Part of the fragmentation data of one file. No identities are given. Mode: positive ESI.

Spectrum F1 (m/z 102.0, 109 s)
Dominant, > 33 %: 61.0 80.5 81.5
Intermediate, 8–33 %: 51.5 70.0 73.5 80.5 80.5 86.1
Minor, ≤ 8 %: 80.5

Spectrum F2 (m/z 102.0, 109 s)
Dominant, > 33 %: 61.0 80.5 81.5
Intermediate, 8–33 %: 70.0 86.1 86.1
Minor, ≤ 8 %: 61.3 64.2 86.0 86.1

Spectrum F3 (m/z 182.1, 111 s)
Dominant, > 33 %: 80.5 120.1 164.1
Intermediate, 8–33 %: 169.9
Minor, ≤ 8 %: 80.5 86.1 86.1 86.1 118.1 146.1

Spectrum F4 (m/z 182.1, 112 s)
Dominant, > 33 %: 80.5 120.1 164.1
Intermediate, 8–33 %: 80.5 86.1 86.1 86.1 163.8 165.5 169.9

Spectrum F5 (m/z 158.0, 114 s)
Dominant, > 33 %: 80.5 117.0 158.0
Intermediate, 8–33 %: 53.8 61.3 86.1 86.1 86.1 107.0 146.1

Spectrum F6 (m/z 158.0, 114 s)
Dominant, > 33 %: 80.5 117.0
Intermediate, 8–33 %: 61.3 79.0 80.5 86.1 86.1 107.0 115.1 138.3

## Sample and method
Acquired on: LTQ Orbitrap Discovery (Thermo Scientific)
Study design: Reference compound standards were analysed by LC-MS or flow injection in positive ion mode to build a library for annotating the human adult urinary metabolome.
Run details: material: standard: L-Threo-3-Phenylserine; run type: standard
Project: MetaboLights MTBLS20 - GNPS Annotation of the human adult urinary metabolome and metabolite identification using ultra high performance liquid chromatography coupled to a LTQ-Orbitrap mass spectrometer
